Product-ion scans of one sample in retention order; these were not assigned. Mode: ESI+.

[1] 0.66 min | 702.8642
(90.977,4314) | (158.964,5547) | (226.952,10000) | (294.939,497) | (362.926,1907) | (430.914,514)

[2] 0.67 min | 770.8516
(90.977,3228) | (158.964,4753) | (226.952,10000) | (294.938,429) | (362.926,2317) | (430.914,1085)

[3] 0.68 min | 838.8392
(90.977,2432) | (158.964,4067) | (226.952,10000) | (294.939,588) | (362.927,2583) | (430.914,1957)

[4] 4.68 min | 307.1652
(110.060,825) | (124.076,1539) | (130.065,716) | (136.040,679) | (138.091,854) | (152.071,2336) | (158.060,6587) | (159.117,1000) | (188.107,1499) | (201.127,722)
(216.066,733) | (230.084,884) | (230.117,2810) | (231.127,845) | (232.133,5107) | (243.137,907) | (246.135,1262) | (247.146,1857) | (257.129,3135) | (258.113,2109)
(262.108,939) | (262.143,961) | (264.983,1094) | (275.103,1731) | (275.139,9453) | (289.150,1781) | (290.138,4204) | (307.163,10000)

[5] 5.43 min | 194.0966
(105.034,74) | (107.049,86) | (120.081,146) | (135.044,1426) | (194.097,10000)

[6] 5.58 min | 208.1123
(84.960,10000) | (102.971,2544) | (120.981,1409) | (125.986,1677) | (143.997,4641) | (162.007,576) | (167.013,1053) | (208.112,8989)

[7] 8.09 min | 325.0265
(148.994,737) | (167.005,1838) | (168.984,244) | (185.016,303) | (279.020,763) | (297.032,10000) | (299.011,1798) | (315.042,6431) | (317.021,1599) | (320.047,2136)
(322.027,273) | (325.027,1667)

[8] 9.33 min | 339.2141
(81.070,410) | (85.071,272) | (93.071,359) | (95.086,579) | (105.070,384) | (107.086,476) | (109.101,545) | (119.086,538) | (121.101,569) | (131.086,482)
(133.101,437) | (151.112,496) | (161.133,482) | (169.103,329) | (173.096,698) | (185.095,337) | (201.128,528) | (222.104,383) | (229.123,582) | (265.159,509)
(279.163,396) | (289.179,382) | (303.196,404) | (307.191,556) | (324.150,620) | (339.215,10000)

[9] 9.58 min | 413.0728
(91.055,306) | (107.086,402) | (121.103,242) | (133.101,231) | (145.101,363) | (157.101,294) | (159.116,315) | (197.134,258) | (197.152,224) | (239.142,296)
(364.184,263) | (381.168,446) | (386.181,229) | (397.086,259) | (413.074,10000)

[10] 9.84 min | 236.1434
(117.055,76) | (159.065,1260) | (180.101,63) | (207.104,358) | (236.144,10000)

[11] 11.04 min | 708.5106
(327.078,1331) | (383.141,3413) | (439.203,5967) | (495.266,10000) | (551.329,5532) | (607.391,5640) | (663.454,4299)

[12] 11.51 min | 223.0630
(112.967,1597) | (140.962,1450) | (156.969,939) | (158.973,1127) | (218.972,1030) | (223.064,10000)

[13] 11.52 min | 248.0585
(145.064,393) | (225.043,10000) | (227.022,2132)

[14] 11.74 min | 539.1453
(223.064,10000) | (224.064,6836) | (225.043,6851) | (225.066,203) | (226.044,4153) | (227.022,1199) | (228.022,748) | (281.051,439) | (281.295,988) | (282.051,472)
(282.276,2375) | (283.282,3862) | (284.030,286) | (298.084,218) | (299.062,6733) | (299.306,527) | (300.062,7466) | (300.308,790) | (323.078,212)

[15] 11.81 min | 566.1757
(178.193,510) | (203.901,519) | (207.132,579) | (223.064,1919) | (225.044,1072) | (259.266,639) | (281.295,2776) | (282.279,9482) | (283.283,728) | (299.062,2358)
(299.306,1602) | (309.327,2893) | (310.310,10000) | (311.315,1366) | (327.337,2104) | (454.935,549)

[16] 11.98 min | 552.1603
(91.058,1902) | (105.073,891) | (112.118,447) | (167.056,1383) | (200.011,527) | (211.027,594) | (223.064,6323) | (225.007,740) | (225.043,3818) | (227.022,2351)
(239.059,1381) | (268.979,1241) | (274.025,525) | (281.052,623) | (283.030,3394) | (285.010,1232) | (285.046,1387) | (295.067,10000) | (297.083,1689) | (299.027,785)
(299.062,7969) | (313.078,3274) | (337.994,540) | (369.086,7632) | (443.102,683)

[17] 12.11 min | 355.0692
(85.924,388) | (91.058,10000) | (114.074,1910) | (118.117,476) | (268.977,2383) | (285.010,6201) | (303.021,1996) | (355.070,7041)

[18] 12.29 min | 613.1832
(91.058,2085) | (114.074,296) | (167.055,336) | (223.064,2308) | (224.064,1279) | (225.043,2781) | (226.043,1348) | (227.022,581) | (239.095,314) | (268.978,273)
(281.051,763) | (282.051,733) | (283.030,720) | (284.030,630) | (285.009,1221) | (286.010,890) | (287.007,323) | (297.082,933) | (298.083,930) | (299.062,10000)
(300.062,9019) | (301.060,318) | (355.070,2080) | (356.071,3369) | (357.068,715) | (358.068,674) | (373.081,363) | (374.081,583)

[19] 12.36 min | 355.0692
(91.058,10000) | (101.067,293) | (103.076,502) | (114.074,1769) | (131.052,332) | (268.979,2399) | (285.010,7490) | (297.161,330) | (303.020,2052) | (355.070,7432)

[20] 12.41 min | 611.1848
(91.058,9180) | (92.057,912) | (114.074,1543) | (149.045,1287) | (167.056,3623) | (168.057,891) | (221.085,983) | (239.095,4697) | (240.095,3523) | (268.978,1033)
(269.979,886) | (282.279,1350) | (285.010,4631) | (286.010,3730) | (299.062,3838) | (300.062,4326) | (303.021,1088) | (304.021,907) | (309.327,507) | (310.311,951)
(345.977,1057) | (355.070,6646) | (356.070,10000) | (373.079,1315) | (374.082,2073) | (416.038,640) | (418.996,1016) | (419.994,1420)

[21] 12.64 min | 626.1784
(91.058,4939) | (93.037,522) | (104.963,418) | (105.074,1810) | (114.074,516) | (116.090,452) | (149.046,517) | (151.022,465) | (167.056,656) | (223.064,3958)
(225.043,2937) | (227.022,808) | (268.978,1980) | (283.031,2261) | (285.010,3853) | (295.067,5991) | (297.082,953) | (299.027,1007) | (299.061,6094) | (303.020,1220)
(313.078,1399) | (336.253,518) | (355.070,5737) | (369.086,10000) | (371.102,1617) | (373.083,957) | (443.104,1566)

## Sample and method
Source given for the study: environmental samples
Mass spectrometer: Q Exactive
Sample: setting: surface seawater, pier; method: acidic mobile phase; material: seawater dissolved organic matter
Study: 2D-DOM I
Keywords: DOM, Metabolomics, Non-targted Metabolomics
